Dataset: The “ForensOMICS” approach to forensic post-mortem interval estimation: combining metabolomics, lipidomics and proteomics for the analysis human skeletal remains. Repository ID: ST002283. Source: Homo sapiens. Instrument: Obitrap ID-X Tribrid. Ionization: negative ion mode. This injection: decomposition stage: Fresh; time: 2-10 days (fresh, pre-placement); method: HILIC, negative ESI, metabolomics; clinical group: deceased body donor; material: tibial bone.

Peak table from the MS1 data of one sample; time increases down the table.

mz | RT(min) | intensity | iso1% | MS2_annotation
499.362 | 2.59 | 5.4e5 | 26 | C28H51O7-
554.344 | 2.59 | 4.6e5 | 31 |
725.481 | 2.59 | 2.0e5 | 58 |
436.281 | 2.60 | 1.3e6 | 25 | C21H43NO6P-
581.138 | 2.60 | 3.1e5 | 52 |
526.349 | 2.62 | 1.5e6 | 28 | C25H53NO8P-
525.377 | 2.63 | 6.8e5 | 32 | C30H53O7-
463.341 | 2.63 | 2.4e5 | 32 | C28H47O5-
709.486 | 2.63 | 1.5e5 | - |
600.385 | 2.64 | 1.6e5 | 29 |
552.365 | 2.65 | 1.9e6 | 30 |
462.297 | 2.66 | 4.4e5 | 27 | C23H45NO6P-
620.352 | 2.66 | 1.7e5 | 29 |
697.486 | 2.73 | 1.5e5 | 47 |
688.310 | 2.79 | 1.5e5 | - |
568.359 | 2.80 | 1.5e7 | 31 |
636.347 | 2.80 | 1.1e6 | 30 |
704.334 | 2.80 | 4.5e5 | 34 |
368.081 | 2.80 | 3.0e5 | 19 |
772.321 | 2.80 | 2.7e5 | 26 |
620.322 | 2.80 | 2.0e5 | 27 |
1091.720 | 2.80 | 1.6e5 | 67 |
465.302 | 2.81 | 3.4e5 | - |
594.375 | 2.83 | 3.8e5 | 36 |
355.156 | 2.84 | 1.2e6 | 25 |
403.286 | 2.84 | 2.0e5 | - |
449.310 | 2.85 | 2.0e6 | - |
616.350 | 2.85 | 3.9e5 | - |
480.307 | 2.86 | 4.1e6 | 26 |
379.267 | 2.86 | 7.3e5 | 21 |
367.242 | 2.86 | 5.8e5 | - |
419.318 | 2.86 | 4.2e5 | 26 |
811.590 | 2.86 | 3.2e5 | 54 |
544.311 | 2.86 | 2.9e5 | - |
548.295 | 2.86 | 2.7e5 | 27 |
369.239 | 2.86 | 2.3e5 | 24 |
727.607 | 2.86 | 2.2e5 | 41 |
653.461 | 2.88 | 4.2e5 | 39 |
491.357 | 2.89 | 4.5e6 | 36 |
381.172 | 2.89 | 1.8e6 | 26 |
658.397 | 2.89 | 7.1e5 | 49 |
450.313 | 2.89 | 6.4e5 | - |
613.520 | 2.89 | 4.8e5 | 45 |
563.502 | 2.89 | 3.7e5 | 31 |
837.605 | 2.89 | 3.4e5 | 52 |
727.497 | 2.89 | 2.7e5 | 73 |
685.486 | 2.89 | 2.5e5 | 42 |
569.335 | 2.89 | 1.9e5 | 49 |
617.352 | 2.89 | 1.8e5 | 39 |
466.300 | 2.89 | 1.8e5 | 32 |
511.173 | 2.89 | 1.6e5 | - |
730.436 | 2.89 | 1.5e5 | 71 |
711.502 | 2.91 | 3.7e5 | 50 |
679.476 | 2.91 | 2.6e5 | 48 |
370.294 | 2.92 | 2.8e5 | 22 |
655.156 | 2.98 | 5.5e5 | 59 |
552.365 | 2.99 | 1.7e5 | 33 |
464.312 | 3.08 | 1.2e6 | 26 | C23H47NO6P-
554.380 | 3.10 | 5.0e5 | 32 |
523.362 | 3.34 | 1.8e5 | 37 |
481.328 | 3.36 | 2.3e5 | 32 |
384.933 | 3.36 | 1.6e5 | - |
394.261 | 3.37 | 3.9e5 | 20 |
383.187 | 3.38 | 2.4e6 | 27 |
515.349 | 3.38 | 2.3e6 | 35 |
542.367 | 3.38 | 1.6e6 | 32 |
525.377 | 3.38 | 8.4e5 | 38 | C30H53O7-
367.242 | 3.38 | 6.1e5 | 23 |
379.267 | 3.38 | 4.6e5 | 23 |
687.502 | 3.38 | 4.2e5 | 45 | C38H71O10-
704.493 | 3.38 | 3.1e5 | 50 |
615.536 | 3.38 | 3.1e5 | 45 |
447.346 | 3.38 | 2.6e5 | 32 |
508.347 | 3.38 | 2.5e5 | 37 |
544.311 | 3.38 | 2.2e5 | 36 |
567.533 | 3.38 | 2.1e5 | 34 | C36H71O4-
452.920 | 3.38 | 1.6e5 | 14 |
479.372 | 3.39 | 5.8e6 | 31 | C29H51O5-
658.397 | 3.39 | 4.9e5 | 44 |
703.490 | 3.39 | 3.4e5 | - |
616.350 | 3.39 | 3.2e5 | - |
729.512 | 3.39 | 2.4e5 | - |
419.351 | 3.39 | 1.9e5 | 32 |
677.473 | 3.39 | 1.6e5 | 38 |
713.518 | 3.41 | 8.7e5 | 44 |
730.510 | 3.41 | 4.0e5 | 42 |
509.382 | 3.42 | 2.8e5 | 33 |
639.354 | 3.45 | 5.2e5 | 44 |
372.310 | 3.45 | 2.2e5 | 24 |
827.494 | 3.45 | 2.1e5 | 61 |
729.175 | 3.50 | 5.4e5 | 62 |
427.232 | 3.57 | 3.1e6 | 33 |
417.203 | 3.57 | 7.0e5 | 26 |
381.226 | 3.57 | 2.0e5 | 26 |
913.579 | 3.64 | 2.1e5 | 56 |
961.600 | 3.68 | 4.6e5 | 61 |
951.571 | 3.69 | 1.6e5 | 69 |
469.258 | 3.91 | 2.0e5 | 29 |
566.245 | 3.91 | 1.5e5 | 43 |
459.325 | 4.07 | 3.2e5 | 39 |
803.193 | 4.24 | 4.9e5 | 72 |
1151.700 | 4.25 | 6.6e5 | 63 |
564.342 | 4.29 | 2.6e5 | 33 |
667.476 | 4.36 | 2.9e5 | 48 |
819.596 | 4.38 | 1.6e5 | 53 | C48H83O10-
803.600 | 4.45 | 1.6e5 | - |
683.463 | 4.53 | 1.6e5 | - |
693.492 | 4.55 | 9.4e5 | 44 |
710.482 | 4.55 | 2.0e5 | 49 |
593.403 | 4.60 | 2.2e5 | 33 |
505.330 | 4.64 | 4.8e5 | 39 | C33H45O4-
619.307 | 4.64 | 2.0e5 | 53 |
677.497 | 4.68 | 3.5e5 | 42 |
763.559 | 4.74 | 1.6e5 | 43 |
497.338 | 4.88 | 2.4e5 | 29 | C29H50ClO4-
621.344 | 4.88 | 2.2e5 | 40 |
461.361 | 4.89 | 1.1e6 | 32 | C29H49O4-
524.357 | 4.89 | 2.6e5 | 35 |
523.362 | 5.05 | 2.8e5 | 35 |
779.600 | 5.09 | 2.0e5 | 52 | C46H83O9-
877.211 | 5.19 | 3.3e5 | 84 |
805.617 | 5.19 | 2.6e5 | 55 |
459.324 | 5.28 | 1.6e5 | 39 |
719.531 | 5.30 | 3.6e6 | 46 | SM 32:1;O2, C37H75N2O6P [M+HCOO]-
787.518 | 5.30 | 4.0e5 | 43 | C39H77N2NaO10P-
855.505 | 5.30 | 1.8e5 | 42 |
659.463 | 5.34 | 1.5e5 | 37 |
669.492 | 5.35 | 8.2e5 | 41 |
745.547 | 5.44 | 3.0e6 | 43 | C40H78N2O8P-
695.507 | 5.44 | 2.4e6 | 46 |
813.534 | 5.44 | 3.3e5 | 43 | C41H79N2NaO10P-
809.484 | 5.44 | 2.5e5 | 57 |
712.498 | 5.45 | 4.1e5 | 45 |
685.479 | 5.45 | 3.9e5 | 69 |
653.497 | 5.49 | 2.9e5 | 43 |
679.512 | 5.59 | 8.0e5 | 44 |
523.362 | 5.65 | 5.4e5 | 29 |
721.547 | 5.72 | 2.9e5 | 43 | SM 32:0;O2, C37H77N2O6P [M+HCOO]-
552.461 | 5.76 | 1.9e5 | 34 |
572.429 | 5.77 | 1.3e6 | 38 |
733.547 | 5.89 | 2.9e6 | 47 |
801.534 | 5.89 | 3.7e5 | 48 |
869.521 | 5.89 | 1.7e5 | 44 |
885.546 | 5.90 | 1.9e5 | 57 |
643.440 | 5.91 | 2.5e5 | 37 |
745.547 | 5.93 | 1.5e5 | 49 | SM 34:2;O2, C39H77N2O6P [M+HCOO]-
763.558 | 6.07 | 1.2e6 | 46 |
831.545 | 6.07 | 1.6e5 | 43 |
559.344 | 6.08 | 2.0e5 | - |
1023.729 | 6.08 | 1.6e5 | 64 |
1068.664 | 6.09 | 2.9e5 | 66 |
598.503 | 6.09 | 2.0e5 | 44 | C35H68NO6-
671.507 | 6.12 | 1.5e5 | 44 |
1007.735 | 6.14 | 2.2e5 | 66 |
951.230 | 6.15 | 4.8e5 | 80 |
697.523 | 6.22 | 3.1e5 | 50 |
706.596 | 6.29 | 2.1e5 | 53 |
378.916 | 6.30 | 1.7e5 | - |
681.528 | 6.36 | 2.1e5 | - |
974.599 | 6.36 | 1.7e5 | 63 |
906.612 | 6.37 | 1.0e6 | 52 | C47H88NO15-
616.350 | 6.40 | 2.9e5 | 47 |
951.523 | 6.41 | 3.2e5 | - |
883.537 | 6.42 | 9.9e5 | - |
800.530 | 6.43 | 2.3e5 | 32 |
945.506 | 6.44 | 1.9e5 | - |
747.563 | 6.45 | 5.8e7 | 45 |
815.550 | 6.45 | 4.5e6 | 47 |
687.538 | 6.45 | 9.1e5 | 42 |
737.535 | 6.45 | 7.2e5 | 46 |
877.520 | 6.45 | 4.7e5 | 46 |
1173.756 | 6.45 | 4.2e5 | 89 |
697.523 | 6.45 | 2.4e5 | 56 |
764.552 | 6.45 | 2.2e5 | - |
799.527 | 6.45 | 4.4e5 | - |
805.521 | 6.45 | 2.3e5 | 55 |
884.540 | 6.49 | 4.7e5 | - |
791.600 | 6.49 | 1.8e5 | 54 |
1175.769 | 6.50 | 2.5e5 | 91 |
952.527 | 6.50 | 1.8e5 | - |
817.616 | 6.55 | 4.9e5 | 60 |
659.511 | 6.55 | 1.7e5 | 39 |
809.611 | 6.55 | 1.6e5 | 45 |
841.565 | 6.57 | 1.7e5 | 45 | C43H83N2NaO10P-
773.578 | 6.58 | 1.1e6 | 51 | SM 36:2;O2, C41H81N2O6P [M+HCOO]-
843.631 | 6.61 | 3.2e5 | 56 |
508.347 | 6.62 | 2.2e5 | - |
802.557 | 6.72 | 1.3e6 | 46 |
870.544 | 6.72 | 1.8e5 | 56 |
554.476 | 6.76 | 6.2e6 | 37 | C33H64NO5-
544.448 | 6.76 | 2.5e6 | 34 |
571.466 | 6.76 | 1.5e6 | - |
668.454 | 6.76 | 1.2e6 | 52 |
622.464 | 6.76 | 4.1e5 | 35 |
593.487 | 6.76 | 2.1e5 | 41 |
708.612 | 6.76 | 1.6e5 | 52 |
705.528 | 6.78 | 2.6e5 | 50 |
761.579 | 6.80 | 2.2e5 | 47 |
733.559 | 6.80 | 1.6e5 | - |
828.573 | 6.81 | 2.5e5 | - |
744.561 | 6.82 | 6.4e5 | 48 | C41H78NO10-
885.552 | 6.82 | 3.9e5 | 48 |
749.578 | 6.82 | 7.8e6 | 45 |
817.566 | 6.82 | 1.2e6 | 47 | C41H83N2NaO10P-
817.616 | 6.82 | 3.4e5 | 60 |
953.539 | 6.82 | 2.1e5 | 44 |
739.549 | 6.82 | 1.7e5 | 42 |
689.554 | 6.82 | 1.5e5 | 43 |
879.536 | 6.82 | 1.5e5 | 55 |
731.544 | 6.83 | 3.7e5 | 51 |
580.492 | 6.87 | 5.7e6 | 37 | C35H66NO5-
570.463 | 6.87 | 2.1e6 | - |
597.482 | 6.87 | 1.2e6 | 40 |
694.469 | 6.87 | 1.0e6 | 53 |
572.461 | 6.87 | 6.3e5 | 38 |
648.480 | 6.87 | 3.3e5 | 46 | C36H67NNaO7-
843.632 | 6.87 | 3.1e5 | 61 |
619.503 | 6.87 | 2.2e5 | 43 |
593.440 | 6.88 | 2.3e5 | 43 |
759.575 | 6.88 | 1.9e5 | 49 |
835.624 | 6.89 | 1.6e5 | 56 |
831.632 | 6.92 | 2.3e5 | 53 |
985.694 | 6.93 | 1.6e5 | 64 |
1025.248 | 6.95 | 4.7e5 | 101 |
761.578 | 6.97 | 3.7e6 | 48 |
897.552 | 6.97 | 2.1e5 | 51 |
829.566 | 6.98 | 6.0e5 | 49 |
559.344 | 7.04 | 2.2e5 | - |
785.590 | 7.06 | 2.8e5 | 49 |
793.616 | 7.10 | 2.6e5 | 51 |
569.334 | 7.10 | 2.2e5 | - |
606.508 | 7.10 | 1.8e5 | 49 |
969.697 | 7.10 | 1.5e5 | 62 |
596.479 | 7.10 | 1.5e5 | - |
805.618 | 7.11 | 6.7e5 | 62 |
556.492 | 7.11 | 2.7e5 | 44 | C33H66NO5-
546.463 | 7.11 | 1.8e5 | 35 |
833.646 | 7.12 | 2.7e5 | 48 |
377.271 | 7.13 | 1.1e7 | 24 |
691.534 | 7.13 | 5.5e5 | 48 |
979.697 | 7.13 | 2.2e5 | 72 |
582.878 | 7.13 | 1.5e5 | - |
455.248 | 7.14 | 3.6e5 | 28 |
485.271 | 7.14 | 2.3e5 | 32 |
981.712 | 7.14 | 1.7e5 | 76 |
788.541 | 7.14 | 1.7e5 | 50 |
952.669 | 7.14 | 1.5e5 | 80 |
378.916 | 7.15 | 3.3e5 | 8 |
632.498 | 7.15 | 2.4e5 | 51 |
367.242 | 7.16 | 1.4e6 | 23 |
819.632 | 7.16 | 8.7e5 | 50 |
394.261 | 7.16 | 7.8e5 | 20 |
961.694 | 7.16 | 4.9e5 | 64 |
831.632 | 7.16 | 4.4e5 | 52 |
416.282 | 7.16 | 4.2e5 | - |
935.678 | 7.16 | 3.8e5 | 63 |
659.399 | 7.16 | 3.2e5 | - |
452.920 | 7.16 | 2.8e5 | - |
446.904 | 7.16 | 2.5e5 | - |
384.933 | 7.16 | 2.4e5 | 11 |
379.277 | 7.16 | 2.3e5 | - |
514.891 | 7.16 | 2.3e5 | 11 |
975.705 | 7.16 | 2.1e5 | - |
1005.718 | 7.16 | 2.0e5 | 100 |
733.559 | 7.17 | 3.7e5 | 49 |
544.311 | 7.17 | 3.1e5 | - |
421.297 | 7.17 | 1.8e5 | - |
846.650 | 7.19 | 1.6e5 | - |
530.368 | 7.20 | 1.5e5 | - |
845.646 | 7.22 | 2.6e5 | - |
682.469 | 7.25 | 7.0e5 | 52 |
489.393 | 7.25 | 3.4e5 | 37 |
568.492 | 7.26 | 4.1e6 | 38 | C34H66NO5-
558.463 | 7.26 | 1.6e6 | 35 |
585.482 | 7.26 | 9.0e5 | 36 |
636.479 | 7.26 | 2.3e5 | 54 | C35H67NNaO7-
598.503 | 7.30 | 1.0e6 | 38 | C35H68NO6-
588.474 | 7.30 | 4.4e5 | 42 |
807.628 | 7.30 | 1.8e5 | 50 |
607.455 | 7.31 | 5.1e5 | 39 |
615.492 | 7.31 | 2.1e5 | 33 |
763.594 | 7.32 | 2.8e5 | 44 | SM 35:0;O2, C40H83N2O6P [M+HCOO]-
719.544 | 7.35 | 2.1e5 | 54 |
559.344 | 7.36 | 2.5e5 | - |
987.709 | 7.37 | 1.0e6 | 64 |
594.508 | 7.37 | 1.7e5 | 35 |
977.682 | 7.37 | 1.5e5 | - |
759.575 | 7.38 | 2.6e5 | 58 |
709.559 | 7.38 | 2.4e5 | 45 |
721.559 | 7.38 | 1.6e5 | 43 |
934.644 | 7.38 | 1.6e5 | 47 |
778.557 | 7.40 | 1.7e6 | 43 |
846.544 | 7.40 | 2.5e5 | 41 |
819.632 | 7.41 | 3.6e5 | 55 |
845.647 | 7.44 | 3.4e5 | 65 |
747.574 | 7.44 | 2.0e5 | 42 |
775.594 | 7.45 | 1.2e7 | 48 | C42H84N2O8P-
843.581 | 7.45 | 1.7e6 | 48 | C43H85N2NaO10P-
658.397 | 7.45 | 6.3e5 | - |
911.568 | 7.45 | 5.7e5 | 49 |
736.579 | 7.45 | 3.4e5 | - |
765.568 | 7.45 | 3.1e5 | 52 |
715.569 | 7.45 | 2.2e5 | 43 |
979.555 | 7.45 | 2.1e5 | 59 |
905.551 | 7.45 | 2.1e5 | 50 |
804.573 | 7.46 | 2.2e6 | 48 |
872.560 | 7.47 | 3.3e5 | 47 |
854.588 | 7.48 | 1.5e5 | 61 | PC 38:4, C46H84NO8P [M+HCOO]-
945.699 | 7.49 | 2.0e5 | - |
519.403 | 7.51 | 3.1e5 | 33 |
473.398 | 7.51 | 1.7e5 | 40 |
971.714 | 7.53 | 4.5e5 | 62 |
709.559 | 7.54 | 3.5e5 | 48 |
801.610 | 7.55 | 8.3e5 | 48 | SM 38:2;O2, C43H85N2O6P [M+HCOO]-
827.625 | 7.55 | 5.7e5 | 54 | SM 40:3;O2, C45H87N2O6P [M+HCOO]-
707.544 | 7.57 | 5.2e5 | 43 |
735.575 | 7.61 | 1.0e6 | 45 |
1099.267 | 7.61 | 3.9e5 | 105 |
481.329 | 7.61 | 2.5e5 | - |
773.591 | 7.61 | 2.3e5 | 58 |
733.560 | 7.62 | 7.3e5 | 50 |
853.640 | 7.62 | 5.5e5 | 56 |
761.591 | 7.65 | 1.5e6 | 53 |
830.588 | 7.65 | 1.0e6 | 46 |
898.574 | 7.65 | 1.8e5 | 46 |
807.596 | 7.65 | 1.7e5 | 53 |
829.578 | 7.65 | 1.6e5 | - |
580.492 | 7.67 | 1.5e5 | 49 |
566.513 | 7.69 | 1.7e5 | 43 |
830.685 | 7.71 | 2.0e5 | - |
595.485 | 7.71 | 1.9e5 | 38 |
586.520 | 7.71 | 1.5e5 | - |
650.495 | 7.72 | 2.9e6 | 40 |
1120.017 | 7.72 | 1.5e6 | 82 |
1109.989 | 7.72 | 1.4e6 | 80 |
676.516 | 7.72 | 3.3e5 | - |
712.465 | 7.72 | 1.7e5 | 55 |
616.428 | 7.72 | 1.6e5 | 49 |
718.482 | 7.72 | 1.5e5 | 62 |
582.508 | 7.73 | 7.9e7 | 39 | C35H68NO5-
536.502 | 7.73 | 6.4e5 | 40 |
578.553 | 7.73 | 2.6e5 | - |
694.490 | 7.73 | 2.4e5 | - |
586.504 | 7.73 | 2.3e5 | - |
634.471 | 7.73 | 2.1e5 | 54 |
384.933 | 7.73 | 2.0e5 | - |
572.479 | 7.74 | 1.3e7 | 37 |
599.498 | 7.74 | 4.9e6 | 36 |
696.485 | 7.74 | 4.5e6 | 53 |
621.518 | 7.74 | 9.6e5 | 42 |
648.485 | 7.74 | 2.1e5 | 34 |
748.573 | 7.74 | 1.9e5 | - |
618.426 | 7.74 | 1.9e5 | 36 |
626.534 | 7.74 | 1.8e5 | 46 |
578.548 | 7.75 | 2.1e5 | - |
677.519 | 7.75 | 1.5e5 | 26 |
777.609 | 7.76 | 1.8e6 | 50 | SM 36:0;O2, C41H85N2O6P [M+HCOO]-
845.596 | 7.77 | 2.4e5 | 55 | C43H87N2NaO10P-
787.606 | 7.81 | 1.5e6 | 53 |
855.593 | 7.81 | 1.5e5 | 61 |
833.611 | 7.81 | 1.5e5 | 66 |
873.666 | 7.82 | 1.7e5 | 63 |
598.495 | 7.83 | 6.9e5 | - |
608.523 | 7.84 | 2.1e6 | 40 | C37H70NO5-
625.513 | 7.84 | 3.2e5 | 40 |
722.500 | 7.84 | 2.8e5 | 55 |
559.344 | 7.84 | 2.1e5 | - |
953.683 | 7.86 | 2.0e5 | 61 |
450.313 | 7.88 | 7.1e5 | - |
493.358 | 7.88 | 6.2e5 | - |
837.607 | 7.88 | 1.8e5 | 49 |
789.610 | 7.89 | 4.9e5 | 45 | SM 37:1;O2, C42H85N2O6P [M+HCOO]-
651.473 | 7.89 | 1.5e5 | 57 |
545.455 | 7.90 | 1.5e5 | 41 |
735.575 | 7.91 | 5.1e5 | 51 |
963.709 | 7.92 | 1.6e6 | 57 |
1031.697 | 7.92 | 1.6e5 | 70 |
1057.712 | 7.96 | 3.7e5 | 67 |
841.640 | 7.96 | 3.7e5 | 48 | C47H90N2O8P-
989.725 | 7.97 | 3.3e6 | 63 |
1006.719 | 7.97 | 1.6e5 | - |
979.698 | 7.98 | 4.1e5 | 65 |
937.692 | 7.99 | 1.7e5 | 63 |
790.594 | 8.01 | 2.9e5 | 55 |
698.500 | 8.03 | 5.9e5 | 51 |
596.523 | 8.03 | 3.8e5 | 36 |
863.621 | 8.03 | 2.6e5 | 50 |
921.700 | 8.03 | 2.3e5 | 54 |
584.523 | 8.03 | 5.3e6 | 39 |
574.495 | 8.03 | 1.2e6 | 40 |
601.514 | 8.03 | 5.5e5 | 37 |
652.511 | 8.03 | 2.7e5 | 32 |
581.524 | 8.05 | 5.3e5 | 38 |
889.637 | 8.05 | 3.2e5 | 62 |
735.575 | 8.06 | 4.1e5 | 48 |
948.718 | 8.08 | 6.2e5 | - |
761.591 | 8.10 | 4.6e5 | 53 |
973.730 | 8.11 | 1.7e6 | 67 |
947.714 | 8.11 | 9.4e5 | - |
749.590 | 8.12 | 4.4e5 | 54 |
